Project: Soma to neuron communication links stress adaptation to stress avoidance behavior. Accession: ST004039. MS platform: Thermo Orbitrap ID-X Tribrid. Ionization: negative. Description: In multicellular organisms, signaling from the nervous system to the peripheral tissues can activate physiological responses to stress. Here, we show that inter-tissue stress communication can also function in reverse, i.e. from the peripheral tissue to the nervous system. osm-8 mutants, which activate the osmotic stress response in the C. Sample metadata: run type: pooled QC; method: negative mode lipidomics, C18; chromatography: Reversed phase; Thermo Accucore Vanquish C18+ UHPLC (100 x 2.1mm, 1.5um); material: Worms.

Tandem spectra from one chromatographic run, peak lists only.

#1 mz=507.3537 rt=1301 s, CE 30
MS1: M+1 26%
- (59.014,100)
- (79.066,21)
- (300.744,20)
- (342.262,20)

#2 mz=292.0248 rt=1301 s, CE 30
- (59.014,61)
- (61.988,100)
- (138.897,15)
- (193.160,22)
- (248.202,54)

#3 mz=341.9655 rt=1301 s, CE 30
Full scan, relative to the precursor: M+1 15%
- (55.853,8)
- (64.689,9)
- (68.996,14)
- (112.986,100)
- (199.722,7)

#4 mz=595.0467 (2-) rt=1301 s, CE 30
- (158.653,21)
- (158.976,100)
- (195.735,24)
- (200.858,27)

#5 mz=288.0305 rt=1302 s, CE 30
- (59.014,100)
- (203.973,15)
- (227.973,17)
- (228.980,5)

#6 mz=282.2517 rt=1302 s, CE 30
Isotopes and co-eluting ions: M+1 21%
- (58.092,6)
- (74.570,5)
- (83.820,5)
- (85.693,5)
- (94.224,6)
- (125.357,5)
- (137.612,5)
- (158.752,5)
- (222.282,6)
- (268.853,5)
- (282.252,100)

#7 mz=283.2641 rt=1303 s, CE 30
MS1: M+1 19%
- (283.183,1)
- (283.198,1)
- (283.264,100)
- (283.330,1)
- (283.346,1)

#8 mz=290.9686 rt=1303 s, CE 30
- (59.014,11)
- (61.988,100)

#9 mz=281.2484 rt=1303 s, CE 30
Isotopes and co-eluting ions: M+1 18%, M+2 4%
- (116.972,1)
- (281.249,100)

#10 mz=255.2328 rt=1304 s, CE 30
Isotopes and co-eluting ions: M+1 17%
- (255.162,1)
- (255.204,3)
- (255.233,100)
- (255.288,1)
- (255.303,1)

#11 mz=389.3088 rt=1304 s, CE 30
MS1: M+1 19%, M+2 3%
- (59.014,100)

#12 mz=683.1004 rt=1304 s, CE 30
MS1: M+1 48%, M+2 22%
- (82.398,80)
- (85.824,88)
- (89.613,82)
- (116.557,100)
- (134.695,83)
- (138.544,97)
- (153.769,86)
- (165.874,81)
- (169.356,83)

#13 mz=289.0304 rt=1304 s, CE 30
- (59.014,100)
- (60.017,13)
- (186.963,4)
- (203.973,4)
- (204.975,9)
- (228.974,17)
- (229.983,5)

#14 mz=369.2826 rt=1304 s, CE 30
- (59.014,36)
- (61.897,16)
- (71.093,19)
- (99.009,33)
- (156.099,17)
- (205.815,17)
- (235.963,17)
- (369.285,100)

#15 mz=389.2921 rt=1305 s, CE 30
- (59.014,100)
- (100.933,5)

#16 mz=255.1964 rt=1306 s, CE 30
- (255.162,1)
- (255.233,100)

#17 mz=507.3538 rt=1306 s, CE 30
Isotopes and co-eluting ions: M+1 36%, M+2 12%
- (59.014,100)
- (92.035,20)
- (186.584,19)
- (219.113,18)

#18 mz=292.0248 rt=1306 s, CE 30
- (50.936,18)
- (59.014,58)
- (61.988,100)
- (117.946,15)
- (120.924,17)
- (169.154,16)
- (187.974,15)
- (193.160,20)
- (248.203,56)

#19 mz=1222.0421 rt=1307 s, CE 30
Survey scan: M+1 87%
- (154.270,10)
- (255.233,100)
- (283.266,29)
- (1071.995,12)

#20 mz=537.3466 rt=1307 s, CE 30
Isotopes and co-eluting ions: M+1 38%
- (59.014,100)
- (84.882,57)
- (97.129,53)
- (300.304,65)
- (444.449,64)

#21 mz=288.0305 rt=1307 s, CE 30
- (59.014,100)
- (203.973,15)
- (227.973,17)
- (228.980,4)

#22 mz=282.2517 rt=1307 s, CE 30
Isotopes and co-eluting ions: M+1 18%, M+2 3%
- (94.687,7)
- (147.739,8)
- (200.038,6)
- (282.252,100)

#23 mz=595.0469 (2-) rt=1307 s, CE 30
- (132.345,16)
- (158.976,100)
- (200.860,19)
- (255.103,15)
- (364.495,16)
- (384.248,14)
- (486.641,14)

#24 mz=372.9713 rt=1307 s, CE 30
- (58.074,12)
- (59.014,19)
- (61.988,100)
- (78.881,12)
- (124.006,12)
- (130.044,12)
- (143.992,18)

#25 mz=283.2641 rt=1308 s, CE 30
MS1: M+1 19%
- (283.264,100)
- (283.329,1)
- (283.346,1)

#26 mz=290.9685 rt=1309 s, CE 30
- (59.014,8)
- (61.988,100)

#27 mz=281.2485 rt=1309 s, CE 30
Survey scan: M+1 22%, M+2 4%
- (116.972,1)
- (281.248,100)

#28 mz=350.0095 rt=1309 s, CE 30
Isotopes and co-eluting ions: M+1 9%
- (59.014,40)
- (75.952,18)
- (121.030,100)
- (173.140,17)

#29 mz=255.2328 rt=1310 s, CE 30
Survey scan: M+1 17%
- (255.163,1)
- (255.233,100)
- (255.304,1)

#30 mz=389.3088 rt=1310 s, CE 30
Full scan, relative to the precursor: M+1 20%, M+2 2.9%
- (59.014,100)
